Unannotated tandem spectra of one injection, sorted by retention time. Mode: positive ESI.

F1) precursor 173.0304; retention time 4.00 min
150.015 | 100.00%; 122.020 | 57.32%; 132.004 | 19.74%; 99.003 | 10.48%; 148.977 | 9.23%;
130.967 | 4.90%; 149.941 | 3.46%; 125.961 | 3.14%

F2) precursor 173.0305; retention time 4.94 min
150.015 | 100.00%; 122.020 | 55.27%; 132.004 | 18.49%; 99.003 | 11.38%; 148.978 | 8.22%;
130.040 | 5.18%; 130.967 | 3.75%

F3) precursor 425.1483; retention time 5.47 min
425.149 | 100.00%; 90.977 | 56.01%; 220.935 | 38.31%; 288.921 | 23.83%; 324.402 | 4.53%;
80.949 | 4.20%

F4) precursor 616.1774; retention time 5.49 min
616.178 | 100.00%; 557.165 | 40.41%; 498.150 | 10.04%; 558.167 | 6.39%

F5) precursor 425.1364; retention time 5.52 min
425.137 | 100.00%; 90.977 | 88.82%; 220.935 | 61.77%; 288.921 | 12.22%; 158.009 | 7.43%;
260.048 | 6.51%

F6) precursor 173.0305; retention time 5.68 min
150.015 | 100.00%; 122.019 | 56.98%; 132.004 | 17.96%; 148.977 | 10.43%; 99.003 | 8.69%;
130.040 | 5.16%; 149.941 | 4.22%; 130.967 | 3.30%

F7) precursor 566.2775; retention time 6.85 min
477.230 | 100.00%; 520.273 | 46.39%; 172.953 | 27.66%; 210.968 | 20.94%; 228.979 | 20.09%;
154.942 | 11.82%; 197.985 | 11.43%; 495.241 | 10.61%; 459.219 | 9.92%; 421.203 | 6.65%;
478.231 | 3.62%; 226.953 | 3.34%; 190.963 | 3.16%

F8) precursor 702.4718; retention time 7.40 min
184.074 | 100.00%; 146.982 | 63.96%; 519.404 | 52.00%; 86.097 | 49.00%; 643.396 | 19.01%;
702.466 | 8.41%; 520.408 | 4.55%; 85.102 | 4.42%; 57.070 | 4.06%; 71.086 | 3.58%;
89.060 | 3.47%; 69.070 | 3.41%; 644.399 | 3.34%

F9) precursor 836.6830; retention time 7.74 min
184.074 | 100.00%; 146.982 | 54.74%; 86.097 | 51.27%; 652.615 | 8.34%; 653.619 | 6.23%;
185.077 | 4.97%; 125.000 | 4.51%; 81.070 | 4.00%; 95.086 | 3.93%; 777.602 | 3.60%;
71.073 | 3.59%; 87.100 | 3.33%

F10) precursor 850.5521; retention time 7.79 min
184.074 | 100.00%; 146.982 | 71.78%; 86.097 | 54.10%; 599.499 | 9.69%; 185.077 | 7.01%;
95.086 | 3.90%; 782.564 | 3.69%; 81.070 | 3.32%

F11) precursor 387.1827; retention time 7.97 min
189.006 | 100.00%; 174.990 | 57.76%; 140.985 | 24.61%; 184.074 | 23.73%; 239.057 | 21.84%;
185.012 | 21.78%; 169.016 | 13.39%; 199.027 | 11.86%; 155.001 | 11.25%; 143.001 | 9.81%;
105.070 | 9.67%; 203.021 | 9.50%; 157.016 | 8.14%; 170.995 | 8.11%; 213.042 | 7.81%;
181.016 | 7.50%; 215.022 | 7.27%; 135.118 | 6.93%; 231.189 | 6.61%; 90.977 | 5.91%;
91.005 | 5.41%; 82.876 | 5.40%

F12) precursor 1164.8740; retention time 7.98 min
146.982 | 100.00%; 86.097 | 43.19%; 184.074 | 33.50%; 625.516 | 12.76%; 749.512 | 8.14%;
91.930 | 6.84%; 558.952 | 6.83%; 578.725 | 6.20%; 278.326 | 6.19%; 591.765 | 6.19%;
618.879 | 5.86%; 402.397 | 5.67%; 81.071 | 4.80%; 58.925 | 4.50%

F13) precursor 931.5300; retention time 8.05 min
286.990 | 100.00%; 146.982 | 33.47%; 184.073 | 24.65%; 86.097 | 15.04%; 349.075 | 4.68%;
109.102 | 3.89%; 280.211 | 3.89%; 347.347 | 3.68%; 67.055 | 3.50%; 126.899 | 3.40%

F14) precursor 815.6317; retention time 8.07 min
184.074 | 100.00%; 185.077 | 12.16%; 86.097 | 11.40%; 125.000 | 5.06%

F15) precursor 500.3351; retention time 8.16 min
356.260 | 100.00%; 484.307 | 20.84%; 485.311 | 18.74%; 218.118 | 9.70%; 357.263 | 9.42%;
242.119 | 6.10%; 90.977 | 3.98%

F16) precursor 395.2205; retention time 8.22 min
331.178 | 100.00%; 189.006 | 77.98%; 174.990 | 73.93%; 349.189 | 67.04%; 173.011 | 62.79%;
177.006 | 41.82%; 313.167 | 31.88%; 184.074 | 31.76%; 158.995 | 29.64%; 116.972 | 28.59%;
203.021 | 25.95%; 367.200 | 24.32%; 191.022 | 21.63%; 116.985 | 20.78%; 209.084 | 18.13%;
264.269 | 18.07%; 131.000 | 17.27%; 187.027 | 17.07%; 181.052 | 16.75%; 145.016 | 16.52%;
170.995 | 16.05%; 199.027 | 15.59%; 185.011 | 14.44%; 143.001 | 12.72%; 195.068 | 12.08%;
157.016 | 11.66%; 167.037 | 11.10%; 213.043 | 8.63%; 140.001 | 5.84%; 169.052 | 5.56%;
372.206 | 5.44%; 86.096 | 5.32%; 217.038 | 5.30%; 332.180 | 4.80%; 354.195 | 4.76%;
215.058 | 4.41%

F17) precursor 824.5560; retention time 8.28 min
184.074 | 100.00%; 86.097 | 46.53%; 162.956 | 31.10%; 146.982 | 16.83%; 125.000 | 4.35%;
71.086 | 3.35%

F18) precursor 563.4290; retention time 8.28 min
563.430 | 100.00%; 104.107 | 28.44%; 339.253 | 9.06%; 319.894 | 6.71%; 386.333 | 6.65%

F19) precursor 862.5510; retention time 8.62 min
184.074 | 100.00%; 86.097 | 36.55%; 146.982 | 17.93%

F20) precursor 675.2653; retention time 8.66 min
407.143 | 100.00%; 675.266 | 84.03%; 408.145 | 7.39%; 184.074 | 6.29%

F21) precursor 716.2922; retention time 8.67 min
675.266 | 100.00%; 407.142 | 81.45%; 676.270 | 13.10%; 184.074 | 8.65%; 408.146 | 5.50%;
264.269 | 4.88%; 282.279 | 4.51%

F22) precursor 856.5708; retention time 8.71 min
184.074 | 100.00%; 86.097 | 21.52%; 146.982 | 18.54%; 125.000 | 4.29%

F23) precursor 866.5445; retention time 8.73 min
184.074 | 100.00%; 146.982 | 60.60%; 86.097 | 39.01%; 264.269 | 31.05%; 265.273 | 18.27%;
808.578 | 11.30%; 625.525 | 4.93%; 81.070 | 4.77%; 185.077 | 4.18%; 125.000 | 4.04%;
93.070 | 3.21%

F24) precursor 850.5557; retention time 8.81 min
184.074 | 100.00%; 146.982 | 44.60%; 86.097 | 34.08%; 185.077 | 6.66%; 125.000 | 4.80%;
57.071 | 4.46%; 782.570 | 3.98%

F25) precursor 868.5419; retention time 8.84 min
184.074 | 100.00%; 146.982 | 61.87%; 86.097 | 46.83%; 81.070 | 3.95%; 95.086 | 3.45%;
185.077 | 3.31%; 604.508 | 3.27%; 147.986 | 3.08%

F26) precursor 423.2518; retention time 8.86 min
359.210 | 100.00%; 189.006 | 88.23%; 174.990 | 72.46%; 173.011 | 55.47%; 377.220 | 46.78%;
341.198 | 41.09%; 177.007 | 39.89%; 158.996 | 36.50%; 116.972 | 32.42%; 116.985 | 28.10%;
195.069 | 27.93%; 187.027 | 27.32%; 145.016 | 26.42%; 203.021 | 24.63%; 191.022 | 23.29%;
185.011 | 23.28%; 395.232 | 22.13%; 181.052 | 19.25%; 199.027 | 12.83%; 131.000 | 12.54%;
143.000 | 10.75%; 158.965 | 8.47%; 218.920 | 8.22%; 382.229 | 8.19%; 213.042 | 8.14%;
167.038 | 6.89%; 155.037 | 6.85%; 215.057 | 6.64%; 396.938 | 6.56%; 159.032 | 6.45%;
170.997 | 6.33%; 209.084 | 6.30%; 302.075 | 5.33%; 71.086 | 5.24%

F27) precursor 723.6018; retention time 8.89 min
723.603 | 100.00%; 59.050 | 16.82%; 184.074 | 5.44%; 117.092 | 2.92%; 98.052 | 2.91%

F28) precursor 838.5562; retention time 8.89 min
184.074 | 100.00%; 86.097 | 19.10%; 146.982 | 15.36%; 125.000 | 5.15%; 185.078 | 3.88%

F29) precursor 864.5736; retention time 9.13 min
184.074 | 100.00%; 146.982 | 54.88%; 86.097 | 46.90%; 385.270 | 4.20%; 592.174 | 3.53%;
332.073 | 3.48%; 600.531 | 3.48%; 81.070 | 3.45%; 483.527 | 3.41%; 125.000 | 3.23%;
442.813 | 3.23%; 95.086 | 3.08%

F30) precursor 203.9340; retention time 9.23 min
162.907 | 100.00%; 85.029 | 17.41%; 187.098 | 12.19%; 123.080 | 9.73%; 109.995 | 7.15%;
63.931 | 6.02%; 50.998 | 5.96%
